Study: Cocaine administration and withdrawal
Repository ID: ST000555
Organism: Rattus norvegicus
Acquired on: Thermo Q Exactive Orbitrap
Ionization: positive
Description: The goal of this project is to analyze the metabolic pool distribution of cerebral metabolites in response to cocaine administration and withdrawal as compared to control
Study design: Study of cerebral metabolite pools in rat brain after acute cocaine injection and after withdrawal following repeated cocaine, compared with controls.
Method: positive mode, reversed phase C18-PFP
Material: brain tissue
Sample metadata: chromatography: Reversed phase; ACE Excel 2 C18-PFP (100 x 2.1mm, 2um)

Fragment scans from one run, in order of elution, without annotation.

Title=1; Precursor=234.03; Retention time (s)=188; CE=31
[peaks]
217.10; 999

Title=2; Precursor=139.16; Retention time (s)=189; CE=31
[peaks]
81.01; 26
83.02; 102
93.22; 57
95.16; 39
97.09; 51
107.10; 90
108.75; 25
110.26; 157
111.10; 597
112.23; 75
117.93; 21
121.15; 999
122.20; 41
125.21; 20
139.15; 930

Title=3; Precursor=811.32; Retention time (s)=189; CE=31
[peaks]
662.26; 282
704.93; 287
742.24; 609
743.55; 451
744.22; 539
750.10; 295
755.48; 377
759.39; 377
761.38; 654
762.38; 437
763.24; 341
768.09; 283
773.58; 401
777.46; 468
780.61; 285
781.44; 279
784.98; 692
785.96; 335
788.67; 327
789.33; 392
792.41; 999
794.18; 548
795.22; 596
797.30; 555
798.22; 529
799.32; 309
800.39; 971
801.91; 349

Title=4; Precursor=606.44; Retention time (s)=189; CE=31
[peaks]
201.07; 60
316.21; 52
423.13; 58
430.36; 71
450.41; 50
478.11; 73
491.92; 69
506.27; 67
530.61; 47
532.34; 115
534.69; 172
555.01; 47
558.11; 75
559.21; 142
560.24; 58
562.58; 166
563.47; 132
564.08; 999
567.11; 96
568.35; 84
577.17; 287
578.28; 85
583.33; 84
586.82; 46
589.37; 47
591.67; 208
594.90; 430
595.87; 262

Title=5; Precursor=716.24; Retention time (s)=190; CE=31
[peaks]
506.94; 98
512.06; 161
520.91; 642
521.94; 86
556.57; 318
559.28; 278
559.96; 86
561.74; 425
563.52; 93
570.45; 999
571.39; 107
596.18; 299
597.09; 313
601.89; 205
602.67; 99
605.80; 421
606.44; 171
610.26; 480
634.78; 227
635.61; 92
651.02; 325
663.56; 367
664.49; 129
669.80; 792
670.46; 536
699.72; 124
702.23; 802
704.48; 191

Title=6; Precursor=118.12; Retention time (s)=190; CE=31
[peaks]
72.08; 999

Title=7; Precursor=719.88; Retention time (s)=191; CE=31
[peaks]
278.12; 79
315.18; 103
377.34; 136
450.22; 86
460.15; 122
461.13; 113
478.17; 286
513.62; 833
542.14; 100
550.38; 182
556.17; 169
559.13; 357
560.21; 204
577.21; 352
624.22; 301
630.37; 186
631.20; 92
648.24; 157
662.49; 481
665.61; 204
669.89; 999
670.90; 95
698.89; 112
699.96; 93
704.24; 82
705.39; 546
706.80; 157
708.33; 103

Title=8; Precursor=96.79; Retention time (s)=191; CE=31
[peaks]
55.05; 428
66.12; 21
69.14; 626
79.13; 999
81.18; 64
89.21; 20
97.11; 85

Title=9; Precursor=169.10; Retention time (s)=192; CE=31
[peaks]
141.20; 26
150.11; 472
151.13; 999

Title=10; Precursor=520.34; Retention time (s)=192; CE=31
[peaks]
503.22; 999

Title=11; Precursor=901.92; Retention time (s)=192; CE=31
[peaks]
520.86; 43
568.70; 60
605.49; 105
663.50; 61
717.47; 59
739.22; 43
755.13; 46
760.71; 47
763.55; 65
776.20; 49
784.98; 46
786.39; 46
798.82; 57
816.60; 69
822.56; 97
843.12; 118
844.16; 87
852.27; 999
853.17; 259
855.53; 83
862.59; 43
863.45; 49
867.63; 71
873.44; 67
877.61; 98
878.62; 94
887.56; 52
888.51; 67

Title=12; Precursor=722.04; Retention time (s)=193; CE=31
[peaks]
511.99; 298
520.95; 771
547.78; 199
556.31; 200
556.94; 254
561.55; 363
562.58; 249
568.63; 341
570.27; 866
570.95; 523
591.88; 126
597.16; 316
605.91; 768
611.19; 228
612.80; 168
617.04; 508
641.90; 440
660.12; 304
660.81; 192
663.42; 460
664.23; 196
679.35; 999
679.99; 549
682.34; 125
683.02; 157
706.83; 193
711.34; 538
712.05; 246

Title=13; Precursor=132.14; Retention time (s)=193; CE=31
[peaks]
86.21; 999

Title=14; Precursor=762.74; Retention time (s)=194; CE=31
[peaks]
599.27; 28
657.76; 33
670.01; 35
681.68; 36
686.41; 44
691.01; 411
714.59; 67
717.91; 33
723.90; 999
725.57; 24
751.25; 36

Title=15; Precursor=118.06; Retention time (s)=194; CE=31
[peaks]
72.06; 999

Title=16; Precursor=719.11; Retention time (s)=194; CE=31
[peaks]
506.83; 74
511.96; 160
521.05; 364
548.17; 108
556.48; 171
557.71; 84
561.63; 251
562.51; 121
563.93; 312
570.47; 661
571.55; 108
597.01; 231
600.69; 166
605.84; 294
606.67; 315
609.02; 100
613.61; 228
634.11; 108
638.26; 211
639.12; 67
655.60; 334
656.33; 118
663.51; 217
674.75; 999
678.55; 68
703.41; 111
706.85; 344
707.86; 203

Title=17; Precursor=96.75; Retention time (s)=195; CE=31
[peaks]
55.16; 273
67.04; 92
69.13; 812
79.07; 999
88.20; 22
97.10; 166

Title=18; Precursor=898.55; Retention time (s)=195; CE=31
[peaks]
600.93; 82
663.58; 106
728.13; 77
743.56; 67
749.76; 95
755.89; 111
763.33; 123
764.50; 76
767.88; 71
785.16; 97
794.47; 95
805.58; 72
812.45; 137
813.67; 135
817.75; 300
836.23; 231
837.21; 72
845.07; 796
845.74; 999
846.71; 135
852.17; 86
859.55; 133
863.75; 66
864.56; 91
877.56; 214
878.67; 181
885.14; 149
887.13; 92

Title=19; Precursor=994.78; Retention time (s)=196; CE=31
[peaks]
385.12; 37
822.38; 63
846.30; 24
860.77; 67
865.93; 38
866.65; 999
883.54; 37
884.35; 32
890.21; 96
927.04; 24
927.73; 243
928.36; 127
950.63; 105

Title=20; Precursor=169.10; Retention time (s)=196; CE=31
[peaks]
137.08; 22
141.18; 37
150.11; 694
151.11; 999

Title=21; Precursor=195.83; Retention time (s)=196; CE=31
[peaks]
151.02; 24
163.89; 999
167.13; 25
177.09; 64
178.03; 57

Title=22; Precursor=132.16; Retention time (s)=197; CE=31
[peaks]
86.26; 999

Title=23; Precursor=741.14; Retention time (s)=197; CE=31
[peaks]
435.15; 137
515.30; 225
516.34; 64
548.23; 180
619.07; 268
623.78; 182
624.54; 187
632.83; 398
633.60; 188
651.57; 125
659.27; 87
659.99; 86
660.63; 230
664.66; 93
668.64; 812
669.54; 119
673.41; 560
674.04; 465
677.35; 528
678.36; 122
682.57; 999
683.40; 121
687.36; 217
688.34; 68
691.59; 60
717.95; 80
723.06; 124
731.97; 94

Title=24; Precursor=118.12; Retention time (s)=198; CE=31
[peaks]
72.07; 999

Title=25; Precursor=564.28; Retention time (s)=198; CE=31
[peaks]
503.19; 20
547.21; 999

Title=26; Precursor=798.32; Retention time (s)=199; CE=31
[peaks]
562.42; 136
563.43; 134
568.69; 999
605.39; 347
606.25; 207
607.21; 310
608.23; 220
625.28; 260
660.19; 146
679.30; 400
680.06; 125
689.22; 173
706.20; 332
707.27; 277
717.20; 368
717.90; 249
724.32; 278
731.61; 202
735.72; 190
736.32; 207
754.42; 206
760.42; 700
761.33; 211
777.20; 140
778.40; 270
784.63; 165
785.42; 113
786.80; 112

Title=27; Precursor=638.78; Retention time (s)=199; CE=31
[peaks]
398.24; 115
426.69; 77
493.20; 83
495.53; 252
529.47; 101
538.39; 235
561.78; 57
568.71; 999
570.30; 80
571.18; 88
595.13; 498
597.06; 62
599.41; 332
605.33; 272
606.02; 384
607.17; 228
607.94; 85
608.64; 236
611.28; 888
612.82; 788
617.07; 736
618.01; 63
620.66; 59
621.42; 77
624.39; 61
625.25; 254
626.24; 125
628.07; 204

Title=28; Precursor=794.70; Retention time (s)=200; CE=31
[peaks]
563.90; 999
601.02; 468
606.43; 304
607.30; 327
608.26; 225
625.26; 260
674.73; 506
689.14; 188
691.27; 147
706.43; 570
707.33; 416
712.65; 519
713.38; 195
724.29; 300
725.48; 146
727.84; 219
732.36; 537
733.19; 203
734.36; 160
735.15; 140
749.73; 271
755.90; 722
759.99; 155
767.34; 156
777.32; 248
778.29; 201
781.29; 176
782.10; 223

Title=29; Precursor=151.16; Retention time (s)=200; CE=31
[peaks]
107.16; 23
123.05; 999
124.09; 169

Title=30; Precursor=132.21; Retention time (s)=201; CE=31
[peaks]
86.10; 999

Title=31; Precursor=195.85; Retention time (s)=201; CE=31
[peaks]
151.14; 21
163.90; 999
177.06; 83
178.07; 56

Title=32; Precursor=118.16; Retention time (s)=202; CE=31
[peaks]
72.09; 999

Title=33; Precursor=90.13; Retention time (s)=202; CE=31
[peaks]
57.17; 39
58.15; 40
59.11; 24
61.38; 308
62.16; 256
72.06; 999
73.14; 38
90.03; 33

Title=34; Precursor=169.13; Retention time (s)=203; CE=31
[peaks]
123.16; 25
124.10; 30
137.01; 43
141.14; 46
150.10; 714
151.09; 999

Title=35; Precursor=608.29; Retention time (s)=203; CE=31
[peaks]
397.27; 23
547.22; 21
591.15; 999

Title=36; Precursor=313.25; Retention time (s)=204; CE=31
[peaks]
149.13; 47
204.88; 93
255.16; 24
295.31; 38
296.17; 710
304.60; 999

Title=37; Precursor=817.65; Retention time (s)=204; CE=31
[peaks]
270.27; 142
302.17; 117
319.23; 847
330.27; 153
387.22; 715
388.26; 110
429.20; 149
447.18; 342
583.32; 840
584.34; 186
594.02; 310
624.11; 175
648.84; 143
649.50; 156
657.98; 301
672.21; 122
696.39; 204
731.66; 228
749.74; 177
758.44; 999
759.19; 739
760.17; 349
790.83; 116
799.55; 686
800.38; 307
801.45; 124
807.86; 138
808.48; 156

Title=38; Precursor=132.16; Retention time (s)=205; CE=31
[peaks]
86.12; 999

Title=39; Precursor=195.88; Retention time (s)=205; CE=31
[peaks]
163.99; 999
177.16; 45
178.10; 44

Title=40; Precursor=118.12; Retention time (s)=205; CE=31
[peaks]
72.09; 999

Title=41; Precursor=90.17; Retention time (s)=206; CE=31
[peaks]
57.09; 30
58.16; 31
59.13; 26
61.41; 299
62.18; 364
71.41; 72
72.15; 999
73.23; 46

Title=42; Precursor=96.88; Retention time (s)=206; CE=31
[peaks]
55.06; 584
66.95; 84
68.08; 90
69.18; 706
79.12; 999
97.01; 76

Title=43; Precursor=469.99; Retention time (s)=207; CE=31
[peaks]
311.01; 128
318.13; 131
327.47; 151
340.30; 116
350.15; 185
380.18; 135
385.64; 141
392.95; 99
394.13; 174
396.17; 365
397.09; 213
407.35; 440
408.95; 228
412.35; 104
423.07; 176
424.99; 235
426.41; 173
436.76; 231
437.78; 259
439.36; 315
441.19; 155
442.34; 183
443.32; 110
451.14; 774
452.27; 999
453.17; 183
455.08; 279
456.75; 177

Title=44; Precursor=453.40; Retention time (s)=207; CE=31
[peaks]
209.20; 126
210.19; 45
226.21; 54
336.27; 76
435.38; 999
436.34; 331

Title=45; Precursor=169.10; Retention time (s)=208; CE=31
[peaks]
123.13; 31
137.00; 56
141.15; 62
150.11; 832
151.10; 999

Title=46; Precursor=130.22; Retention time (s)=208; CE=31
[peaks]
57.09; 403
71.10; 999
74.18; 33
84.08; 147
97.12; 27
102.17; 100
111.09; 58
112.08; 118
113.05; 134

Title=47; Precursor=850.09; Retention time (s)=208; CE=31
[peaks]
631.82; 255
660.22; 63
664.75; 68
674.10; 93
723.69; 226
742.77; 124
746.11; 143
752.25; 918
759.81; 137
760.84; 66
775.41; 182
776.21; 444
779.14; 186
780.03; 130
782.23; 79
783.66; 87
785.11; 999
786.05; 162
786.89; 133
805.97; 140
809.60; 217
814.96; 101
822.16; 66
832.17; 400
833.93; 98
834.77; 72
837.58; 165
838.78; 102

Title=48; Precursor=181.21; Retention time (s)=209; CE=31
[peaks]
133.17; 509
134.14; 999
135.08; 440
136.15; 65
161.12; 20
162.07; 32

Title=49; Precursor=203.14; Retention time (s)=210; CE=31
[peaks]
113.07; 32
117.08; 25
156.16; 129
157.16; 61
158.04; 36
159.03; 999
160.16; 193
174.53; 54
184.08; 56
185.13; 150
185.82; 21

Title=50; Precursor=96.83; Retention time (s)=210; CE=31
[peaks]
55.25; 999
68.19; 171
69.32; 141
78.99; 698
96.98; 74

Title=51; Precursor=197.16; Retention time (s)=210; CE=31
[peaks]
119.10; 26
124.01; 999
150.11; 50
151.17; 47
152.10; 63
154.09; 22
155.18; 36
163.10; 40
164.20; 125
165.22; 55
166.21; 42
168.18; 81
170.19; 32
178.09; 136
179.13; 178
180.15; 87
